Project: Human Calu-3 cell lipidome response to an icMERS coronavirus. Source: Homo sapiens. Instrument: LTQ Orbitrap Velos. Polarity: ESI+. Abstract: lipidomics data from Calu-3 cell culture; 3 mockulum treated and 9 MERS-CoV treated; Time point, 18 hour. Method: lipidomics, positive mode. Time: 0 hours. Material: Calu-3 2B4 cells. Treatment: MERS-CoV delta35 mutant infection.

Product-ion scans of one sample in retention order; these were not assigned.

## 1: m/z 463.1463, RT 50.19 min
342.018 100
360.029 66
341.018 32
430.090 26
359.028 25
149.045 19
147.066 7
325.985 6
150.044 6
224.064 5
226.043 4
284.320 3

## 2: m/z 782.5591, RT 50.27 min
184.019 100
723.538 33
185.002 24
186.027 10
599.562 5

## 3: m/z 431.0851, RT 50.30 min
343.056 100
341.045 15
342.083 14
361.045 10
344.085 3
320.949 3

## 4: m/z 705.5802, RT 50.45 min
184.073 100
185.077 27
186.077 12

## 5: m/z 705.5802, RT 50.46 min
183.976 100
184.985 29
687.648 11
185.998 9
686.634 5

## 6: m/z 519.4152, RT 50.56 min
501.563 100
502.589 33
510.506 26
507.989 21
503.488 11
483.553 9
461.669 9
474.427 8
357.041 7
347.349 6
419.350 6
459.497 6
156.956 5
312.333 5
387.429 4
489.695 4
122.027 4
151.150 4

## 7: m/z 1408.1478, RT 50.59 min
704.656 100
703.682 93
887.699 74
886.739 61
705.637 14
888.677 14
718.682 4
717.666 4

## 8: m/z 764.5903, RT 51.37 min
623.574 100
706.623 63
579.612 15
184.002 7
666.560 5
577.585 3
578.684 3

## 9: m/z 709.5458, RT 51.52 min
184.073 100
185.077 35
186.078 26
125.000 6

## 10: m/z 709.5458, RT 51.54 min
184.001 100
184.970 38
185.996 24

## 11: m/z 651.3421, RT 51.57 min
634.258 100
295.232 68
321.979 40
277.329 8
632.854 7
341.351 5

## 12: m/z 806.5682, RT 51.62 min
183.990 100
746.509 45
747.552 31
719.620 10
622.537 7
623.564 7
607.591 3
788.766 3
745.506 3

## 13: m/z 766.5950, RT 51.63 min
707.556 100
625.596 81
583.569 17
708.609 11
624.658 10
623.598 7
184.018 4

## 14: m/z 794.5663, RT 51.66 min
183.951 100
735.513 26
653.527 13
734.541 9
611.516 3

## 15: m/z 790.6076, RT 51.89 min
732.678 100
605.654 95
649.631 13
731.633 11
184.014 10
692.603 9
604.672 9
772.800 5
603.652 4
730.608 3

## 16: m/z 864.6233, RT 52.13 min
540.590 100
806.637 14
702.627 13
679.642 8
522.564 7
653.630 6

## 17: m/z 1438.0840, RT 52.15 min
732.613 100
706.631 64
915.659 47
705.659 33
916.698 14
733.663 14
746.645 12
720.659 10
889.695 4
1379.076 4

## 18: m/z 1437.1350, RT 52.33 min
915.649 100
732.612 99
705.637 65
746.636 10
719.695 3

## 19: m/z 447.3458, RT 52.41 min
289.055 100
140.992 80
307.116 34
85.029 23
99.018 20
148.983 5

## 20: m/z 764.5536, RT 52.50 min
183.991 100
623.537 32
524.356 11
706.566 7
579.616 6

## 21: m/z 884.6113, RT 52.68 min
605.671 100
824.622 98
866.924 75
797.805 70
184.038 48
798.574 43
570.638 36
865.865 31
261.903 30
853.037 28
496.419 25
699.782 24
481.357 23
765.703 23
606.507 21
616.585 20
805.109 19
854.856 19

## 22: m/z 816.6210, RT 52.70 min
631.627 100
758.685 27
183.929 26
630.630 16
757.611 15
799.751 11
718.643 10
633.535 9
629.767 9
798.849 8
605.770 8
675.631 6
807.859 4

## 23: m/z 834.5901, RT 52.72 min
183.995 100
184.996 27
649.662 15
185.963 9
747.521 7

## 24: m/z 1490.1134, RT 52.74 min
758.626 100
732.609 87
772.647 14
746.612 11
1431.115 6
941.726 6
915.682 4

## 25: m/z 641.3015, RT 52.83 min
624.199 100
267.210 59
340.002 27
249.204 4

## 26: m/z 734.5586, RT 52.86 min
183.988 100
184.982 26
186.004 11
350.262 7

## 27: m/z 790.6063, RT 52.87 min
732.584 100
605.598 39
183.953 21
649.561 10
591.641 9
692.529 7
604.775 4
731.611 3

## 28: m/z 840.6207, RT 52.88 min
655.636 100
782.659 59
699.621 32
653.692 20
654.634 19
755.628 12
781.685 9
822.717 3
780.839 3

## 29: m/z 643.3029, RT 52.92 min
626.201 100
267.185 28
268.178 16
342.017 12
269.216 9
340.001 6
623.846 5
340.981 5
624.901 4

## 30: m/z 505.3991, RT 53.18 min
487.490 100
488.530 32
496.905 30
486.431 9
407.473 9
449.336 9
447.435 7
473.524 7
379.241 7
463.411 7
443.284 6
477.516 6
497.663 6
462.678 6
207.233 5
422.297 5
163.124 4
448.066 4

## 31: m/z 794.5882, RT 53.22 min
653.633 100
184.022 96
735.592 45
651.709 27
652.807 27
611.627 23
671.593 19
736.669 19
609.661 11
518.460 9
776.679 9
605.682 9
752.589 8
650.798 8
666.402 8
751.555 8
612.565 7
777.805 6

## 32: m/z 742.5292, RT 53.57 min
601.555 100
683.505 30
600.669 16
599.563 9
183.980 4
559.525 4

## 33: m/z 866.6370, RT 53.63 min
808.702 100
781.612 99
681.677 43
807.308 43
655.669 34
683.551 24
784.631 16
684.511 15
831.617 9
667.836 9
779.712 8
680.782 7
780.732 7
847.686 5
184.011 5
297.348 4
849.646 4
725.852 4

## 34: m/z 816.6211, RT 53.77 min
631.663 100
605.665 42
757.635 23
675.693 15
718.564 12
758.628 11
630.701 7
184.026 7
629.647 5
799.777 5
798.851 4
617.615 4

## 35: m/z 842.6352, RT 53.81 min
657.705 100
784.728 33
656.766 21
183.986 20
783.676 19
655.689 14
782.599 11
824.840 10
631.692 7
701.773 5
643.447 4
760.629 3

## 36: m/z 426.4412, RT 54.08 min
408.336 100
409.405 88
367.286 25
368.214 16
275.287 15
259.164 15
384.385 14
381.395 14
396.766 14
394.387 12
397.786 11
286.294 10
123.028 10
177.057 9
313.364 9
216.248 9
212.211 8
180.039 8

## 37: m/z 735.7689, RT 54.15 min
369.408 100
368.416 97
376.264 84
350.241 46
718.571 22
387.320 21
361.293 21
184.009 5
378.301 5
595.576 3

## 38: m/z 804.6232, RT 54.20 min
184.073 100
605.550 90
621.485 89
745.478 43
146.982 19
649.519 15
599.503 13
102.055 4
457.202 3
265.251 3

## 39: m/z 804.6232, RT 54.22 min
605.634 100
745.549 39
746.634 31
649.656 10
621.579 5

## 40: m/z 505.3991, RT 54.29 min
487.473 100
488.391 48
496.820 25
497.436 11
439.449 11
393.706 10
445.368 9
355.103 8
407.380 7
449.388 6
431.656 6
239.124 6
417.328 5
447.331 5
367.393 5
477.384 5
283.175 5
437.280 5

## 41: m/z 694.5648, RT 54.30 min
184.073 100
185.077 27
186.078 12
694.566 4

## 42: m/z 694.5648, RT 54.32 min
184.025 100
184.998 32
186.003 15

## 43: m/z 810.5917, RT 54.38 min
183.966 100
184.984 23
751.666 18
750.550 15
625.627 14
629.687 10
627.601 8
647.572 6
630.711 5
723.627 4
603.645 4
186.090 4
793.539 3
626.613 3
207.828 3
712.550 3
749.770 3

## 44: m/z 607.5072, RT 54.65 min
279.239 100
551.415 26
589.566 16
277.222 6
265.241 5
309.307 5
261.300 3
267.255 3
239.208 3
199.175 3
266.274 3
281.308 3
159.099 3

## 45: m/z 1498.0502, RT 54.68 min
766.660 100
792.727 85
714.621 78
716.669 70
782.689 68
732.680 65
690.665 50
808.666 44
780.776 44
1243.321 28
806.696 28
1438.962 27
706.723 26
794.677 24
692.714 21
892.662 14
746.789 14
781.685 14

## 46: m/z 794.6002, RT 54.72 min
735.573 100
184.023 92
611.573 18
185.014 17
653.630 7
186.079 4

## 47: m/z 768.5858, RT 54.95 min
184.002 100
709.556 65
627.607 38
184.989 20
585.552 11
527.435 7
626.713 6
185.997 6
528.390 3
625.615 3
670.509 3

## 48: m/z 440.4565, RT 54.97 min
440.450 100
422.366 64
423.419 47
328.382 10
394.449 9
204.120 7
404.440 6
431.846 6
329.294 6
385.278 4
284.324 4
342.420 4
167.183 3
398.371 3
368.300 3
381.447 3
245.167 3
356.308 3

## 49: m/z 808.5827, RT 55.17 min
184.011 100
748.593 52
749.618 29
628.703 15
624.641 7
625.599 5
646.736 5
747.592 4
750.611 4

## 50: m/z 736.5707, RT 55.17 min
184.073 100
185.077 25
186.078 10
125.000 3

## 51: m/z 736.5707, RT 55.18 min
184.018 100
378.273 40
184.989 30
185.961 14
359.229 14
718.671 8

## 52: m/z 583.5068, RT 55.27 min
279.208 100
565.517 40
269.208 19
285.130 18
491.467 15
509.501 11
203.049 7
547.579 7
277.173 6
271.226 6
287.217 6
305.320 6
261.162 5
201.166 5
267.231 5
187.056 4
297.239 4
157.065 4

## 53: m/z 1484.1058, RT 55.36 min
768.627 100
742.719 90
716.755 70
766.879 28
718.955 28
899.618 27
949.740 25
749.751 19
723.666 16
724.850 15
719.873 15
763.857 15
1425.386 15
740.559 14
761.677 14
730.601 12
732.784 11
933.997 9

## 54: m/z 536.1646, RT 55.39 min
281.051 100
299.062 67
149.045 52
415.037 32
344.977 20
147.066 17
326.966 17
341.018 15
221.084 13
359.029 9
223.064 9
167.056 6
225.043 5
239.095 4
355.070 3

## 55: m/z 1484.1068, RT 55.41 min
768.741 100
718.690 59
744.754 17
1427.246 16
1202.981 11
794.603 10
742.632 10
758.689 9
796.628 8
901.225 8
875.602 6
756.828 6
692.898 6
782.865 5
717.583 5
732.530 4
731.631 4
719.918 3

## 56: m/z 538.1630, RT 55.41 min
283.049 100
149.045 95
281.051 87
301.059 68
299.062 57
282.052 39
346.974 35
147.066 31
328.963 28
300.062 27
151.042 24
417.035 18
343.015 17
221.084 15
150.044 13
344.977 13
345.977 11
167.055 10

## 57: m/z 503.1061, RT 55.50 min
149.045 100
281.051 94
299.062 60
415.037 53
344.977 39
147.066 33
326.966 31
221.084 28
341.018 25
359.029 15
167.055 12
239.095 7

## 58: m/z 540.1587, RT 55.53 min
283.048 100
301.059 71
149.045 63
151.041 47
285.046 39
284.049 35
303.056 28
281.051 26
282.051 24
147.065 23
346.974 22
348.972 21
300.062 19
299.062 19
302.060 18
328.962 17
419.035 15
330.961 15

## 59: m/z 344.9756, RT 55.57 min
328.150 100
327.294 85
208.173 82
279.280 53
137.062 37
343.208 16
329.230 16

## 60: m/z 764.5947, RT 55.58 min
184.073 100
186.078 45
185.077 43
187.081 9
125.000 4
